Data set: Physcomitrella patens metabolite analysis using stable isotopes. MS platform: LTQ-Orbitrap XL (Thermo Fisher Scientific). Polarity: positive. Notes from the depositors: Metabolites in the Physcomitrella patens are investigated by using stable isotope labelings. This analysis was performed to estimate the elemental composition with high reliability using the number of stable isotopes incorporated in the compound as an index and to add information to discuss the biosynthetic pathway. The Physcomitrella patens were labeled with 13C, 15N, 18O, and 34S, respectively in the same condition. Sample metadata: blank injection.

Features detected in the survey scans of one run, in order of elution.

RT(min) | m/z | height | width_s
54.36 | 871.181 | 8.4e3 | 43
54.36 | 704.495 | 6.1e3 | 40
54.40 | 604.479 | 1.3e4 | 100
54.40 | 548.343 | 9.9e3 | 168
54.40 | 890.621 | 6.6e3 | 27
54.40 | 630.531 | 6.6e3 | 21
54.45 | 714.552 | 1.5e4 | 405
54.45 | 940.479 | 8.9e3 | 98
54.45 | 766.517 | 8.8e3 | 40
54.45 | 855.207 | 7.8e3 | 16
54.49 | 700.572 | 1.4e4 | 322
54.49 | 844.615 | 1.3e4 | 103
54.49 | 745.566 | 1.3e4 | 188
54.49 | 524.453 | 1.1e4 | 19
54.49 | 580.369 | 1.0e4 | 275
54.49 | 410.275 | 8.6e3 | 150
54.49 | 566.318 | 7.1e3 | 24
54.54 | 728.567 | 1.8e4 | 342
54.54 | 664.472 | 1.5e4 | 19
54.54 | 480.280 | 1.4e4 | 434
54.54 | 742.619 | 1.4e4 | 371
54.54 | 721.486 | 1.3e4 | 45
54.54 | 198.097 | 1.2e4 | 40
54.54 | 456.280 | 1.2e4 | 362
54.54 | 907.314 | 1.1e4 | 175
54.54 | 730.583 | 1.1e4 | 147
54.54 | 731.550 | 1.0e4 | 239
54.54 | 584.489 | 1.0e4 | 218
54.54 | 747.456 | 1.0e4 | 77
54.54 | 378.249 | 9.7e3 | 77
54.54 | 478.353 | 9.1e3 | 48
54.54 | 804.584 | 8.7e3 | 30
54.54 | 640.588 | 7.3e3 | 27
54.54 | 702.625 | 6.6e3 | 16
54.58 | 538.322 | 1.4e4 | 413
54.58 | 510.291 | 1.3e4 | 105
54.58 | 422.348 | 1.0e4 | 16
54.58 | 712.572 | 8.6e3 | 181
54.58 | 352.233 | 7.9e3 | 53
54.58 | 704.532 | 7.7e3 | 54
54.63 | 580.421 | 1.5e4 | 13
54.63 | 623.377 | 1.3e4 | 35
54.63 | 445.331 | 1.1e4 | 66
54.63 | 1312.574 | 1.0e4 | 168
54.63 | 580.333 | 8.5e3 | 21
54.63 | 542.478 | 8.5e3 | 93
54.63 | 684.614 | 8.3e3 | 13
54.63 | 550.359 | 8.3e3 | 27
54.63 | 880.477 | 7.9e3 | 32
54.63 | 619.425 | 7.9e3 | 11
54.63 | 788.553 | 7.3e3 | 19
54.63 | 776.553 | 7.2e3 | 16
54.63 | 626.375 | 6.8e3 | 48
54.67 | 518.405 | 1.2e4 | 27
54.67 | 588.483 | 1.0e4 | 77
54.67 | 863.593 | 9.8e3 | 30
54.67 | 1322.396 | 7.9e3 | 111
54.72 | 740.640 | 1.3e4 | 274
54.72 | 1294.364 | 1.2e4 | 127
54.72 | 596.561 | 1.2e4 | 138
54.72 | 846.594 | 1.1e4 | 131
54.72 | 596.364 | 1.1e4 | 306
54.72 | 1323.397 | 1.1e4 | 127
54.72 | 554.317 | 1.1e4 | 316
54.72 | 835.561 | 1.1e4 | 29
54.72 | 670.525 | 1.0e4 | 120
54.72 | 598.504 | 1.0e4 | 189
54.72 | 428.249 | 9.6e3 | 62
54.72 | 754.656 | 9.1e3 | 37
54.72 | 659.529 | 8.5e3 | 40
54.72 | 362.217 | 8.4e3 | 35
54.72 | 1039.316 | 8.3e3 | 45
54.72 | 1164.340 | 7.6e3 | 46
54.76 | 528.301 | 8.8e3 | 85
54.76 | 570.509 | 8.8e3 | 85
54.76 | 578.390 | 7.6e3 | 24
54.81 | 934.641 | 1.4e4 | 13
54.81 | 610.577 | 1.4e4 | 259
54.81 | 391.342 | 1.3e4 | 11
54.81 | 480.368 | 1.2e4 | 61
54.81 | 578.131 | 1.1e4 | 13
54.81 | 572.452 | 9.5e3 | 90
54.81 | 834.292 | 9.4e3 | 75
54.81 | 1151.323 | 8.7e3 | 72
54.81 | 478.265 | 8.1e3 | 165
54.81 | 522.291 | 8.0e3 | 92
54.81 | 797.162 | 7.9e3 | 16
54.81 | 896.686 | 7.9e3 | 67
54.81 | 188.633 | 7.8e3 | 45
54.81 | 1340.606 | 7.7e3 | 48
54.81 | 402.249 | 7.1e3 | 51
54.81 | 560.379 | 6.7e3 | 21
54.85 | 1003.284 | 1.8e4 | 319
54.85 | 684.541 | 1.5e4 | 54
54.85 | 602.463 | 1.5e4 | 74
54.85 | 413.324 | 1.4e4 | 30
54.85 | 392.264 | 1.4e4 | 253
54.85 | 716.567 | 1.2e4 | 335
54.85 | 410.239 | 1.2e4 | 103
54.85 | 584.525 | 1.1e4 | 100
54.85 | 876.605 | 1.1e4 | 153
54.85 | 572.489 | 9.4e3 | 221
54.85 | 612.520 | 8.5e3 | 117
54.85 | 980.332 | 6.8e3 | 38
54.85 | 786.609 | 5.9e3 | 19
54.90 | 866.461 | 1.6e4 | 329
54.90 | 520.312 | 1.5e4 | 413
54.90 | 484.436 | 1.3e4 | 90
54.90 | 664.499 | 9.3e3 | 56
54.90 | 576.375 | 7.7e3 | 54
54.90 | 368.228 | 7.3e3 | 30
54.90 | 726.588 | 7.2e3 | 16
54.90 | 781.188 | 6.9e3 | 19
54.90 | 839.513 | 6.9e3 | 24
54.90 | 562.322 | 6.0e3 | 27
54.94 | 558.400 | 6.3e3 | 29
54.99 | 580.515 | 1.4e4 | 82
54.99 | 506.296 | 1.2e4 | 432
54.99 | 616.515 | 1.2e4 | 61
54.99 | 656.510 | 1.1e4 | 106
54.99 | 472.372 | 7.9e3 | 24
54.99 | 195.123 | 7.4e3 | 21
54.99 | 702.624 | 6.8e3 | 32
55.03 | 498.291 | 1.2e4 | 384
55.03 | 462.270 | 1.2e4 | 458
55.03 | 520.348 | 1.1e4 | 80
55.03 | 568.333 | 1.1e4 | 104
55.03 | 450.306 | 9.4e3 | 152
55.03 | 614.535 | 8.4e3 | 66
55.03 | 640.551 | 8.4e3 | 74
55.03 | 802.567 | 7.7e3 | 42
55.03 | 586.468 | 6.8e3 | 24
55.08 | 436.254 | 1.5e4 | 671
55.08 | 726.486 | 1.4e4 | 42
55.08 | 378.358 | 1.3e4 | 66
55.08 | 369.297 | 1.3e4 | 32
55.08 | 534.327 | 1.2e4 | 566
55.08 | 466.265 | 1.1e4 | 434
55.08 | 608.364 | 1.0e4 | 58
55.08 | 580.566 | 1.0e4 | 69
55.08 | 544.457 | 8.3e3 | 21
55.08 | 568.530 | 8.1e3 | 24
55.08 | 729.571 | 7.0e3 | 16
55.08 | 102.919 | 6.2e3 | 53
55.12 | 582.546 | 1.2e4 | 61
55.12 | 504.390 | 7.2e3 | 11
55.17 | 674.484 | 1.1e4 | 181
55.17 | 1324.395 | 9.2e3 | 86
55.17 | 744.599 | 6.8e3 | 29
55.17 | 610.379 | 5.9e3 | 21
55.21 | 418.280 | 9.2e3 | 107
55.21 | 436.290 | 8.3e3 | 34
55.25 | 1146.754 | 1.3e4 | 16
55.25 | 1101.696 | 1.2e4 | 13
55.25 | 802.604 | 1.1e4 | 156
55.25 | 580.333 | 7.4e3 | 47
55.25 | 484.275 | 7.1e3 | 29
55.25 | 496.275 | 6.7e3 | 29
55.30 | 742.583 | 1.5e4 | 405
55.30 | 1077.304 | 1.3e4 | 242
55.30 | 124.853 | 1.2e4 | 10
55.30 | 904.636 | 1.1e4 | 29
55.30 | 572.416 | 9.6e3 | 85
55.34 | 434.275 | 1.6e4 | 256
55.34 | 265.252 | 1.1e4 | 13
55.34 | 642.494 | 1.1e4 | 74
55.34 | 804.547 | 8.5e3 | 40
55.34 | 592.369 | 8.2e3 | 139
55.34 | 188.614 | 7.8e3 | 13
55.34 | 294.264 | 7.6e3 | 61
55.34 | 737.481 | 6.8e3 | 13
55.34 | 453.398 | 6.8e3 | 13
55.34 | 452.249 | 6.6e3 | 53
55.34 | 586.343 | 5.9e3 | 26
55.34 | 508.275 | 5.5e3 | 29
55.38 | 929.265 | 1.8e4 | 353
55.38 | 282.285 | 1.5e4 | 13
55.38 | 906.314 | 1.4e4 | 322
55.38 | 674.593 | 1.3e4 | 18
55.38 | 452.286 | 1.2e4 | 432
55.38 | 406.280 | 1.1e4 | 89
55.38 | 188.631 | 1.1e4 | 34
55.38 | 432.259 | 1.1e4 | 115
55.38 | 188.623 | 1.1e4 | 42
55.38 | 188.626 | 1.0e4 | 69
55.38 | 867.462 | 1.0e4 | 194
55.38 | 188.642 | 1.0e4 | 13
55.38 | 188.637 | 1.0e4 | 32
55.38 | 649.464 | 1.0e4 | 63
55.38 | 574.395 | 9.9e3 | 45
55.38 | 188.634 | 9.8e3 | 32
55.38 | 715.592 | 9.8e3 | 26
55.38 | 188.625 | 9.7e3 | 191
55.38 | 524.343 | 9.5e3 | 147
55.38 | 770.614 | 9.1e3 | 178
55.38 | 188.617 | 9.1e3 | 29
55.38 | 673.545 | 8.9e3 | 45
55.38 | 188.645 | 8.7e3 | 13
55.38 | 562.359 | 8.4e3 | 99
55.38 | 550.628 | 8.4e3 | 75
55.38 | 610.343 | 7.8e3 | 37
55.38 | 188.610 | 7.5e3 | 13
55.38 | 188.648 | 7.1e3 | 10
55.38 | 822.468 | 6.8e3 | 32
55.38 | 556.457 | 6.2e3 | 24
55.38 | 676.499 | 5.7e3 | 23
55.42 | 756.599 | 1.4e4 | 215
55.42 | 198.102 | 1.1e4 | 32
55.42 | 698.556 | 8.6e3 | 144
55.42 | 484.312 | 6.8e3 | 96
55.47 | 544.390 | 1.3e4 | 48
55.47 | 578.036 | 1.1e4 | 21
55.47 | 536.343 | 1.0e4 | 714
55.47 | 582.348 | 8.6e3 | 99
55.47 | 658.222 | 7.2e3 | 42
55.47 | 694.459 | 6.6e3 | 27
55.51 | 437.403 | 6.3e3 | 21
55.55 | 1338.605 | 6.9e3 | 26
55.55 | 768.671 | 6.8e3 | 21
55.55 | 654.566 | 6.5e3 | 14
55.55 | 1252.375 | 6.3e3 | 22
55.60 | 413.324 | 1.0e4 | 16
55.60 | 770.650 | 8.1e3 | 49
55.60 | 710.629 | 7.8e3 | 63
55.60 | 922.763 | 6.4e3 | 21
55.60 | 434.238 | 6.0e3 | 42
55.60 | 516.426 | 5.9e3 | 19
55.65 | 478.301 | 1.8e4 | 747
55.65 | 508.312 | 1.4e4 | 329
55.65 | 965.296 | 1.3e4 | 47
55.65 | 1039.315 | 1.1e4 | 29
55.65 | 1113.335 | 1.1e4 | 19
55.65 | 1203.712 | 1.1e4 | 44
55.65 | 891.277 | 9.8e3 | 24
55.65 | 832.578 | 9.6e3 | 81
55.65 | 892.278 | 9.3e3 | 16
55.65 | 682.634 | 8.2e3 | 16
55.65 | 352.233 | 7.5e3 | 27
55.65 | 586.467 | 6.8e3 | 54
55.65 | 416.264 | 6.4e3 | 19
55.65 | 846.310 | 6.4e3 | 26
55.65 | 114.036 | 5.8e3 | 16
55.69 | 540.447 | 1.1e4 | 19
55.69 | 754.655 | 7.7e3 | 65
55.69 | 508.421 | 7.6e3 | 16
55.69 | 560.343 | 5.4e3 | 27
55.74 | 554.478 | 6.8e3 | 60
55.74 | 554.353 | 5.8e3 | 19
55.74 | 779.528 | 5.6e3 | 21
55.78 | 462.452 | 1.0e4 | 52
55.78 | 1204.716 | 9.9e3 | 52
55.78 | 640.587 | 8.8e3 | 96
55.78 | 1393.823 | 7.3e3 | 21
55.78 | 382.243 | 6.9e3 | 52
55.78 | 498.452 | 5.7e3 | 19
55.78 | 396.259 | 5.7e3 | 26
55.83 | 789.611 | 7.7e3 | 34
55.83 | 659.529 | 6.3e3 | 29
55.83 | 612.519 | 5.9e3 | 27
55.87 | 496.275 | 5.9e3 | 18
55.87 | 560.452 | 5.7e3 | 18
55.91 | 635.449 | 8.0e3 | 33
55.91 | 733.241 | 7.3e3 | 44
55.95 | 788.609 | 1.7e4 | 39
55.95 | 834.557 | 1.5e4 | 49
55.95 | 862.588 | 1.4e4 | 67
55.95 | 1204.214 | 1.4e4 | 49
55.95 | 628.515 | 1.2e4 | 403
55.95 | 496.421 | 1.1e4 | 15
55.95 | 646.489 | 1.0e4 | 73
55.95 | 526.446 | 8.9e3 | 52
55.95 | 566.353 | 8.1e3 | 78
55.95 | 588.447 | 8.0e3 | 23
55.95 | 346.222 | 7.8e3 | 37
55.95 | 762.562 | 6.8e3 | 10
55.95 | 642.566 | 6.3e3 | 20
55.95 | 747.456 | 6.3e3 | 15
55.95 | 604.441 | 6.1e3 | 15
55.95 | 1309.379 | 5.9e3 | 23
55.95 | 582.509 | 5.6e3 | 23
56.00 | 594.348 | 7.5e3 | 81
56.04 | 781.486 | 7.5e3 | 36
56.04 | 608.364 | 6.6e3 | 33
56.08 | 530.441 | 8.9e3 | 34
56.08 | 940.479 | 8.7e3 | 54
56.08 | 685.257 | 7.9e3 | 49
56.08 | 723.143 | 6.9e3 | 36
56.08 | 704.223 | 5.9e3 | 49
56.12 | 504.321 | 1.8e4 | 28
56.12 | 452.394 | 1.8e4 | 25
56.12 | 1223.344 | 1.6e4 | 51
56.12 | 766.516 | 1.5e4 | 70
56.12 | 406.244 | 1.3e4 | 463
56.12 | 235.180 | 1.2e4 | 84
56.12 | 490.338 | 1.1e4 | 116
56.12 | 1310.574 | 1.0e4 | 56
56.12 | 848.573 | 1.0e4 | 39
56.12 | 612.556 | 1.0e4 | 86
56.12 | 526.322 | 9.9e3 | 120
56.12 | 574.467 | 9.6e3 | 28
56.12 | 373.098 | 9.4e3 | 62
56.12 | 733.531 | 9.2e3 | 30
56.12 | 593.365 | 8.9e3 | 20
56.12 | 701.396 | 8.8e3 | 49
56.12 | 668.619 | 8.8e3 | 136
56.12 | 374.253 | 8.4e3 | 20
56.12 | 760.272 | 8.3e3 | 20
56.12 | 565.567 | 8.1e3 | 59
56.12 | 446.119 | 7.8e3 | 51
56.12 | 624.556 | 7.4e3 | 25
56.12 | 394.352 | 7.3e3 | 48
56.12 | 674.593 | 7.1e3 | 65
56.12 | 570.509 | 7.0e3 | 59
56.12 | 542.478 | 6.9e3 | 62
56.12 | 631.498 | 6.8e3 | 25
56.12 | 446.311 | 6.4e3 | 39
56.12 | 470.420 | 6.1e3 | 20
56.16 | 532.353 | 7.4e3 | 67
56.16 | 444.404 | 5.8e3 | 46
56.16 | 784.630 | 5.3e3 | 20
56.21 | 516.426 | 7.7e3 | 28
56.25 | 543.473 | 1.4e4 | 33
56.25 | 779.527 | 7.6e3 | 28
56.29 | 102.697 | 1.8e4 | 355
56.29 | 408.368 | 1.7e4 | 15
56.29 | 734.541 | 1.6e4 | 54
56.29 | 490.301 | 1.5e4 | 261
56.29 | 1311.575 | 1.4e4 | 54
56.29 | 656.546 | 1.3e4 | 327
56.29 | 513.434 | 1.3e4 | 25
56.29 | 414.358 | 1.2e4 | 25
56.29 | 110.921 | 1.0e4 | 301
56.29 | 706.206 | 9.8e3 | 56
56.29 | 490.374 | 9.7e3 | 10
56.29 | 480.389 | 9.4e3 | 18
56.29 | 670.598 | 8.8e3 | 20
56.29 | 659.529 | 8.7e3 | 31
56.29 | 816.213 | 8.7e3 | 41
56.29 | 731.550 | 8.1e3 | 36
56.29 | 682.598 | 7.7e3 | 109
56.29 | 518.405 | 7.6e3 | 18
56.29 | 198.103 | 7.3e3 | 20
56.29 | 640.551 | 7.3e3 | 28
56.29 | 436.290 | 7.3e3 | 70
56.29 | 352.233 | 7.2e3 | 31
56.29 | 711.465 | 7.2e3 | 31
56.29 | 586.431 | 7.2e3 | 56
56.29 | 360.238 | 7.2e3 | 54
56.29 | 102.919 | 7.1e3 | 43
56.29 | 710.629 | 6.3e3 | 31
56.33 | 684.577 | 1.5e4 | 347
56.33 | 751.496 | 1.5e4 | 49
56.33 | 578.318 | 1.3e4 | 30
56.33 | 1295.365 | 1.1e4 | 218
56.33 | 1310.379 | 1.1e4 | 41
56.33 | 781.225 | 9.6e3 | 62
56.33 | 804.546 | 9.0e3 | 20
56.33 | 651.407 | 8.9e3 | 15
56.33 | 721.485 | 8.4e3 | 38
56.33 | 102.808 | 8.3e3 | 256
56.33 | 612.359 | 8.2e3 | 54
56.33 | 652.572 | 8.0e3 | 28
56.33 | 1294.364 | 7.6e3 | 31
56.33 | 818.562 | 7.5e3 | 51
56.33 | 959.687 | 7.1e3 | 18
56.33 | 790.530 | 7.0e3 | 33
56.33 | 572.416 | 6.8e3 | 13
56.33 | 922.763 | 6.8e3 | 41
56.33 | 794.438 | 6.7e3 | 41
56.33 | 1004.283 | 6.5e3 | 38
56.42 | 536.165 | 1.0e4 | 31
56.42 | 558.407 | 9.6e3 | 15
56.46 | 394.244 | 1.5e4 | 434
56.46 | 524.307 | 1.2e4 | 250
56.46 | 364.342 | 1.2e4 | 24
56.46 | 378.357 | 1.0e4 | 16
56.46 | 638.608 | 1.0e4 | 29
56.46 | 392.373 | 9.5e3 | 10
56.46 | 362.217 | 9.0e3 | 73
56.46 | 544.391 | 8.8e3 | 16
56.46 | 369.297 | 7.9e3 | 15
56.46 | 614.463 | 7.7e3 | 20
56.54 | 643.210 | 1.5e4 | 41
56.54 | 855.206 | 1.4e4 | 75
56.54 | 794.241 | 1.2e4 | 65
56.54 | 564.374 | 6.3e3 | 28
56.54 | 350.217 | 6.1e3 | 24
56.59 | 732.439 | 1.7e4 | 75
56.59 | 961.644 | 1.2e4 | 73
56.59 | 752.501 | 9.3e3 | 49
56.59 | 896.686 | 9.1e3 | 88
56.59 | 1020.218 | 8.4e3 | 67
56.59 | 847.311 | 7.6e3 | 24
56.59 | 443.225 | 7.4e3 | 33
56.59 | 540.301 | 6.6e3 | 36
56.59 | 664.499 | 6.6e3 | 34
56.59 | 434.238 | 6.6e3 | 18
56.59 | 521.497 | 6.2e3 | 21
56.59 | 512.467 | 5.9e3 | 26
56.63 | 684.257 | 1.7e4 | 152
